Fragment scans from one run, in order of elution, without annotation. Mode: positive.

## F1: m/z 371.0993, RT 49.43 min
195.1917 (611)
259.2220 (644)
311.0324 (343)
315.3770 (278)
329.1182 (1733)
329.7552 (214)
353.3837 (1306)
355.2085 (9999)
355.8849 (224)

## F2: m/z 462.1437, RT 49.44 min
95.0852 (7435)
97.1012 (6332)
106.9124 (2974)
109.1010 (9999)
111.1165 (4852)
123.1164 (8357)
151.1447 (3609)
175.1783 (3146)
303.7931 (3813)
407.8438 (3011)
444.4203 (9279)

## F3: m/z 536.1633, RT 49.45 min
95.0857 (246)
97.1012 (258)
109.1011 (389)
111.1168 (252)
123.1166 (537)
137.1323 (203)
138.1273 (220)
149.0448 (4592)
167.0553 (2023)
221.0839 (933)
223.0631 (1001)
225.0435 (269)
239.0945 (682)
251.1751 (265)
264.2675 (515)
281.0508 (5444)
299.0615 (9999)
326.9632 (253)
341.0175 (707)
344.9760 (2080)
355.0685 (254)
359.0280 (1393)
415.0360 (4343)
463.4263 (282)
503.1092 (213)
517.5026 (276)

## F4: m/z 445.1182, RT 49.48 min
132.1563 (1069)
341.1501 (721)
359.3896 (220)
409.3781 (456)
427.5187 (1207)
429.2067 (9999)
429.8132 (652)

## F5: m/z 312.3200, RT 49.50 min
118.1607 (1587)
124.1602 (1102)
125.9584 (924)
151.1839 (1322)
152.1768 (1546)
182.1677 (907)
195.1828 (2019)
230.2626 (846)
262.3148 (922)
267.2250 (5717)
270.0407 (4487)
277.3204 (2207)
281.3371 (3549)
285.3531 (987)
295.3621 (9999)

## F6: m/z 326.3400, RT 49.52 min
101.9281 (226)
133.1633 (384)
139.1848 (287)
165.1903 (278)
177.7887 (411)
191.0284 (225)
210.2321 (439)
215.9880 (306)
251.2191 (1060)
252.9740 (233)
273.1891 (217)
276.9803 (255)
284.9714 (233)
286.9432 (329)
308.3776 (9999)

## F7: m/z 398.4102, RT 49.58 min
93.0498 (1085)
106.9149 (1410)
125.9021 (1200)
188.9539 (1057)
248.7971 (1521)
271.0305 (1109)
354.3691 (1776)
370.4043 (9999)
380.3909 (4510)

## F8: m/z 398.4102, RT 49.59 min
110.0416 (1196)
115.1027 (1394)
147.1754 (3650)
151.0048 (1512)
158.1258 (1163)
189.2205 (2088)
195.1996 (1766)
215.7699 (888)
217.2308 (2614)
218.2248 (2241)
224.1826 (1174)
237.2065 (2644)
243.2488 (1863)
255.2390 (3017)
299.3725 (9999)
312.3174 (1454)
316.8041 (1209)
318.8096 (1052)
338.4030 (5869)
339.7128 (5034)
352.8144 (988)
355.4003 (1819)
356.3324 (3776)
362.6786 (3974)
378.7144 (1091)

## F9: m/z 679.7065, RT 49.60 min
184.0732 (6479)
185.0770 (1072)
340.3573 (9999)

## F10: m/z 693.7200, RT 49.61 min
184.1776 (9999)
185.2009 (2232)
355.3631 (763)
569.6615 (2085)
570.6695 (292)
675.6396 (212)

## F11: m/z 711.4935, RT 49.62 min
184.2226 (1027)
185.0758 (266)
324.3923 (210)
393.3508 (289)
524.9169 (204)
528.7673 (646)
530.7991 (251)
550.7916 (244)
569.8330 (518)
570.7483 (504)
581.0082 (558)
591.3292 (211)
597.8536 (223)
598.7360 (3967)
599.7083 (1678)
600.8618 (232)
613.1724 (265)
642.0742 (230)
647.8230 (356)
648.8680 (287)
649.6252 (244)
651.8810 (487)
652.7844 (9999)
653.7288 (817)
655.6985 (839)
662.1271 (581)
665.6815 (648)
666.8450 (419)
667.8799 (253)
692.7866 (1805)
693.7733 (1777)
694.6545 (2817)

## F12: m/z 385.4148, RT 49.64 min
127.8594 (1680)
139.8840 (1781)
180.7948 (1720)
186.7974 (2208)
212.2368 (9550)
213.2409 (3208)
263.2468 (1569)
340.3554 (9999)
377.3926 (1757)

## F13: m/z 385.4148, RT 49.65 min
133.1508 (1739)
161.1788 (2035)
171.1019 (1665)
191.2130 (529)
219.2802 (550)
241.2281 (887)
245.2244 (440)
255.3040 (1461)
256.2773 (598)
273.2690 (1683)
281.2455 (1391)
297.3626 (1627)
298.2580 (516)
311.3489 (1538)
313.3026 (681)
315.3856 (821)
329.3687 (2037)
338.3169 (560)
341.2768 (9999)
342.0035 (2551)
354.3227 (3371)
363.4094 (453)
368.3159 (1099)

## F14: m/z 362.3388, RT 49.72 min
110.1369 (3408)
135.1122 (1097)
137.0494 (1952)
161.1985 (1321)
169.1658 (4165)
178.2064 (3281)
194.1056 (1195)
225.2744 (1623)
232.2742 (3029)
246.1865 (2575)
248.0891 (1703)
272.3381 (2213)
283.2795 (1144)
292.3553 (4502)
327.2991 (9999)
330.2943 (3747)
334.6984 (1417)
348.1776 (1078)

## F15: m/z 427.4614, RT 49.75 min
129.0791 (1117)
185.1671 (4821)
203.1971 (1852)
269.2200 (5200)
269.8457 (718)
297.1886 (2428)
299.3518 (211)
314.3375 (215)
315.3523 (9999)
381.8370 (207)
409.4802 (3415)

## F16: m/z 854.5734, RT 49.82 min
184.1517 (5268)
251.1714 (1378)
291.3144 (752)
465.5116 (724)
478.3562 (1672)
537.5453 (1011)
566.5283 (1499)
570.6439 (594)
572.4530 (1064)
588.6744 (667)
596.8321 (612)
599.7665 (1391)
600.5474 (1052)
601.8246 (605)
602.6240 (1734)
604.8625 (845)
618.0911 (729)
654.0929 (958)
669.7761 (2369)
681.6865 (677)
761.0217 (974)
765.5864 (945)
767.7616 (2173)
769.7736 (626)
778.8899 (1230)
782.7476 (761)
794.7924 (3689)
795.7072 (1202)
796.6680 (3364)
799.1664 (712)
818.9044 (807)
820.9403 (695)
826.9424 (1321)
836.9392 (9999)
837.9049 (6581)
843.5477 (1084)

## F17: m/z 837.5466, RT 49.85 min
184.2194 (336)
228.2566 (1006)
283.1720 (310)
284.2521 (290)
463.7151 (305)
481.2776 (289)
499.4262 (666)
519.6812 (286)
529.5128 (262)
555.6390 (748)
558.7228 (297)
575.7974 (328)
577.7809 (1975)
628.8552 (265)
637.7284 (257)
643.7999 (456)
651.7140 (781)
652.7500 (4270)
654.7188 (299)
684.9148 (422)
690.6200 (285)
692.6844 (375)
706.1063 (544)
706.8638 (273)
752.7948 (9999)
753.6829 (383)
777.9147 (540)
778.7831 (963)
779.9392 (451)
801.8621 (412)
805.8472 (1771)
811.8032 (606)
819.9883 (2824)
820.7344 (620)
823.4935 (319)
828.8690 (388)

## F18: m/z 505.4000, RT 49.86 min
283.2378 (392)
379.3545 (298)
392.4381 (674)
393.3703 (597)
417.5053 (263)
419.6816 (258)
445.6519 (793)
446.6972 (223)
448.4889 (2196)
449.4888 (9999)
450.3703 (341)
459.7079 (447)
460.8987 (236)
463.6811 (248)
469.7206 (582)
473.5320 (386)
486.7263 (738)
487.6822 (8461)
488.5464 (713)
497.2151 (641)

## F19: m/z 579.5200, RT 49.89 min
121.1393 (1213)
123.1472 (3084)
135.1730 (3000)
136.1572 (1418)
137.1417 (2724)
138.1229 (1397)
149.1834 (2575)
150.1817 (1070)
152.1922 (1273)
165.2104 (2503)
166.2009 (1316)
177.1856 (1302)
303.3770 (989)
304.3802 (1477)
323.3790 (1745)
503.8477 (1310)
504.6833 (9999)
505.6769 (2130)
522.7245 (1667)
560.7231 (1408)

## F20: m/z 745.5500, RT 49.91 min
184.1820 (4492)
185.1812 (475)
311.3781 (1953)
381.8583 (370)
390.8802 (295)
407.4156 (4287)
408.2190 (382)
434.4057 (869)
435.4766 (1328)
462.2969 (281)
476.4233 (274)
489.4446 (279)
499.9702 (272)
562.7274 (299)
575.6935 (1692)
586.7400 (317)
603.9369 (923)
604.7174 (9999)
605.8171 (507)
612.0077 (345)
633.7597 (276)
669.8280 (479)
671.9335 (320)
678.4308 (351)
684.8400 (328)
685.7683 (1501)
686.8088 (1944)
687.8381 (956)
699.9777 (285)
702.6837 (317)
708.2632 (305)
709.8298 (538)
726.9156 (1233)
727.8246 (5434)
728.8035 (895)
736.4633 (286)

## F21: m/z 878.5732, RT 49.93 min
184.1922 (1534)
282.1077 (1555)
301.2881 (1941)
302.3405 (2798)
359.4404 (1473)
447.3498 (1684)
462.7607 (2995)
475.2329 (1888)
486.6855 (1584)
491.4168 (1710)
568.4499 (3088)
576.8851 (1614)
577.7648 (3122)
588.6901 (1797)
597.8572 (1512)
618.5339 (2427)
636.8331 (2873)
675.6754 (1463)
693.6165 (2187)
709.6698 (2553)
734.6847 (1893)
737.6730 (2986)
763.9310 (1532)
765.9479 (1954)
785.0289 (2043)
819.0697 (4250)
820.9768 (5278)
822.8627 (1661)
829.1805 (1743)
834.7911 (1775)
837.1144 (2214)
846.8843 (4162)
851.2583 (1865)
859.9939 (9999)
861.0522 (9418)
861.9341 (4846)

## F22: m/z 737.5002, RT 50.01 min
184.0905 (2461)
185.1501 (618)
187.1855 (269)
280.8589 (248)
314.3846 (252)
450.5260 (342)
482.5877 (877)
495.8842 (423)
499.7092 (328)
511.6143 (279)
538.8083 (259)
548.5619 (315)
551.7250 (1965)
552.7118 (9999)
558.7941 (367)
595.8259 (390)
596.7988 (2398)
609.8735 (357)
622.2156 (320)
643.7878 (519)
649.5360 (245)
661.8138 (645)
673.6243 (344)
677.0718 (289)
677.7579 (1055)
678.7953 (674)
679.7535 (2276)
680.6787 (282)
681.4124 (349)
691.7585 (365)
692.8064 (911)
695.0383 (310)
705.9076 (388)
719.0115 (1842)
719.8705 (3408)
720.6095 (246)

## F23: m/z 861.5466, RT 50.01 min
107.8681 (314)
113.1046 (289)
155.0191 (276)
184.0729 (7582)
188.0271 (309)
226.0625 (313)
267.0674 (291)
283.0182 (9999)
284.0222 (2881)
285.0228 (2102)
350.2326 (400)
396.8294 (263)
396.8562 (265)
441.0586 (351)
577.0057 (357)
578.5211 (665)
579.5226 (2158)
617.6134 (318)
620.0975 (344)
623.4304 (347)
759.5445 (342)
790.2025 (302)
821.4865 (347)
850.8171 (391)

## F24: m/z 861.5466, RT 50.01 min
283.1113 (1662)
284.0792 (464)
285.1269 (323)
555.5690 (483)
579.7080 (687)
601.7534 (2680)
730.7571 (9999)
731.7814 (349)
843.8346 (219)

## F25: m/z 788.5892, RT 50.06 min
184.1216 (2035)
185.1735 (202)
601.8297 (1467)
602.7531 (1898)
603.7500 (9999)
604.7242 (224)
647.8959 (292)
730.8071 (6298)
770.8644 (612)
771.9012 (241)

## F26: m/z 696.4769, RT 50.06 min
106.9150 (403)
109.1004 (400)
133.0847 (469)
174.1391 (436)
184.0731 (2217)
185.0767 (1138)
186.0765 (1251)
256.2326 (427)
281.2517 (446)
309.2749 (652)
311.2932 (607)
363.1732 (555)
418.2277 (529)
419.2295 (779)
455.8238 (381)
460.2694 (1203)
475.2931 (774)
480.2396 (1379)
481.2469 (619)
496.2671 (1310)
510.2490 (950)
511.2618 (809)
527.2564 (3938)
528.2585 (9999)
536.3026 (1877)
537.3095 (1110)
550.3091 (521)
567.3207 (1629)
583.3169 (1902)
584.3205 (8310)
590.2086 (417)
592.3663 (2344)
593.3714 (544)
623.3809 (1467)
640.3835 (2754)
648.4270 (1816)

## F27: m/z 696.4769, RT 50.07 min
584.5507 (382)
639.6400 (1119)
640.6063 (2469)
648.7329 (220)
679.6407 (9999)
680.3322 (413)

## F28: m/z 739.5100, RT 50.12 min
155.0043 (1268)
177.2085 (320)
184.2169 (437)
195.0322 (355)
211.1760 (1804)
215.2305 (583)
233.2913 (519)
247.2856 (1407)
321.3725 (2275)
339.3887 (886)
340.4230 (385)
387.2012 (334)
401.3314 (3689)
419.4301 (2470)
457.4935 (2803)
475.4135 (4869)
476.1407 (480)
529.6439 (676)
558.8645 (326)
598.6657 (1027)
603.6980 (9999)
608.8156 (792)
641.7923 (357)
676.7935 (435)
677.8973 (310)
679.1591 (305)
679.8154 (2015)
680.7200 (3163)
681.6316 (322)
683.6226 (840)
695.0067 (329)
695.8175 (323)
703.8389 (562)
720.8805 (665)
721.8535 (1792)
722.7860 (366)

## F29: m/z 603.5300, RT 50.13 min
205.2623 (352)
206.2617 (282)
313.3812 (9999)
547.5916 (291)
585.7302 (806)
586.6566 (553)

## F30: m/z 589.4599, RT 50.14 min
205.2262 (269)
237.2520 (393)
239.2859 (284)
271.2935 (264)
305.3400 (243)
339.4115 (1794)
419.6937 (294)
434.4222 (231)
448.6808 (534)
477.7068 (931)
487.5378 (507)
501.5582 (736)
503.5167 (269)
515.5373 (1506)
527.7331 (299)
528.6318 (365)
530.0865 (603)
531.5325 (6420)
532.6202 (365)
533.6048 (2558)
544.5695 (702)
545.8056 (418)
553.6448 (1296)
556.9963 (314)
557.7316 (390)
559.8209 (258)
561.7238 (716)
570.8290 (1675)
571.7874 (9999)
572.7136 (550)

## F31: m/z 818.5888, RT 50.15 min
184.1495 (1863)
292.7443 (469)
326.6683 (690)
391.4224 (469)
526.6841 (478)
544.5443 (416)
552.5294 (444)
558.6856 (471)
563.5800 (553)
594.7159 (443)
601.7601 (9999)
602.4985 (1048)
603.3792 (525)
626.9552 (733)
633.9524 (5761)
656.8549 (457)
690.8765 (391)
696.8816 (426)
701.9155 (452)
704.6670 (592)
711.9309 (756)
715.7443 (498)
731.7734 (1130)
742.9104 (819)
757.0568 (985)
758.9045 (1302)
759.7628 (1091)
760.8002 (1979)
762.8116 (496)
765.8589 (435)
782.9840 (444)
784.8031 (694)
786.7483 (1256)
796.3197 (536)
800.8206 (7612)
801.8778 (2315)

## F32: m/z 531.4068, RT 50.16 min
123.0412 (219)
125.1384 (222)
167.1628 (361)
185.1971 (366)
273.2804 (3960)
291.2763 (2954)
345.3360 (9999)
363.3004 (221)
419.3694 (503)
475.3880 (1987)
513.5464 (4907)
514.3740 (243)

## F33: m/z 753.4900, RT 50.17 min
95.0861 (390)
104.0431 (352)
108.9490 (310)
146.9816 (9999)
177.1600 (408)
184.0730 (3991)
185.0770 (568)
260.8777 (419)
291.2918 (329)
302.2602 (343)
363.2899 (487)
364.2654 (536)
384.4434 (345)
389.3033 (1310)
390.3056 (1971)
396.9302 (333)
415.4933 (324)
449.3245 (380)
543.5372 (394)
547.4731 (2123)
548.4737 (2654)
555.5463 (398)
569.4521 (7402)
570.4562 (8066)
577.4832 (450)
612.5374 (530)
647.4167 (418)
693.4449 (3823)
694.4495 (4023)

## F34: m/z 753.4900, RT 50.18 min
364.3941 (1288)
365.3718 (603)
389.4148 (533)
390.4313 (654)
569.6638 (1946)
570.6857 (998)
612.7703 (420)
679.7628 (334)
680.7467 (205)
693.6483 (9999)
694.6548 (7514)
695.5740 (393)
734.8021 (426)
735.7745 (616)

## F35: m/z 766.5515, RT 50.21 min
93.0697 (219)
95.0854 (648)
98.9842 (591)
109.1010 (302)
121.1009 (474)
123.1162 (214)
124.9997 (480)
135.1169 (290)
149.1320 (246)
155.0102 (1858)
184.0730 (9999)
185.0768 (1568)
186.0775 (552)
211.0361 (588)
511.2589 (387)
567.3270 (230)

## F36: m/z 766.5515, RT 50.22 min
184.1202 (9174)
185.0648 (1515)
211.0495 (337)
285.3490 (616)
329.4025 (1107)
373.3242 (333)
377.4290 (1291)
413.5022 (399)
441.2095 (377)
457.3845 (410)
475.6684 (422)
476.5335 (439)
477.5448 (356)
483.5314 (632)
484.4982 (344)
500.4587 (884)
581.7815 (305)
612.9963 (323)
623.5781 (1881)
625.6959 (3449)
629.8364 (608)
630.8210 (1106)
654.7047 (493)
679.7462 (9999)
680.6293 (574)
685.8833 (589)
690.9253 (651)
703.8939 (335)
706.8080 (869)
707.8062 (649)
708.8395 (2096)
731.0508 (555)
736.9408 (320)
748.0115 (1232)
748.8422 (4450)
749.7510 (5234)

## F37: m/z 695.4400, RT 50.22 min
109.1010 (286)
137.0956 (680)
151.1111 (237)
179.1427 (224)
184.0730 (9672)
185.0767 (3266)
186.0777 (1405)
193.1585 (1082)
221.1531 (6469)
307.1086 (760)
363.1711 (9999)
419.2335 (7284)
475.2958 (1758)
481.2496 (319)
499.2619 (553)
509.2407 (389)
527.2543 (2229)
535.2968 (857)
537.3121 (456)
549.3117 (229)
555.3227 (1335)
565.3082 (210)
583.3171 (3398)
591.3594 (1295)
593.3727 (213)
605.3679 (294)
611.3848 (732)
639.3798 (2802)
647.4208 (1008)
695.4386 (970)

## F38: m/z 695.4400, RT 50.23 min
184.1301 (733)
185.0788 (224)
363.2925 (1096)
419.3425 (3169)
475.4294 (3335)
537.4705 (262)
565.4359 (361)
583.4850 (779)
593.5333 (278)
611.5417 (360)
621.6807 (583)
639.5555 (8217)
640.5018 (274)
647.6126 (9999)
648.5679 (337)
661.7208 (539)
677.6397 (983)

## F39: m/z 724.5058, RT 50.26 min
184.0732 (441)
340.3204 (330)
439.2017 (366)
495.2653 (1481)
511.2605 (4599)
551.3283 (1443)
567.3231 (9999)
605.3742 (347)
607.3913 (488)
623.3851 (8041)
633.4052 (559)
661.4381 (345)
679.4479 (2551)

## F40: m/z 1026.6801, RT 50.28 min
227.2753 (318)
502.6898 (223)
503.9534 (249)
520.7157 (892)
521.6853 (1725)
522.7787 (1149)
679.7203 (215)
683.8376 (280)
684.7925 (539)
702.8344 (351)
846.2876 (387)
846.9366 (890)
864.9867 (633)
896.0375 (332)
896.9097 (216)
969.0072 (447)
1008.8966 (9999)
1009.8718 (674)

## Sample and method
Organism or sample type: Homo sapiens
Mass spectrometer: LTQ Orbitrap Velos
Study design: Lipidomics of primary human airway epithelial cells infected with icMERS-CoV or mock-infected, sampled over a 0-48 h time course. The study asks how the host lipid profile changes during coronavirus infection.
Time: 48 h
Material: primary human airway epithelial cells
Treatment: icMERS-CoV infection
Method: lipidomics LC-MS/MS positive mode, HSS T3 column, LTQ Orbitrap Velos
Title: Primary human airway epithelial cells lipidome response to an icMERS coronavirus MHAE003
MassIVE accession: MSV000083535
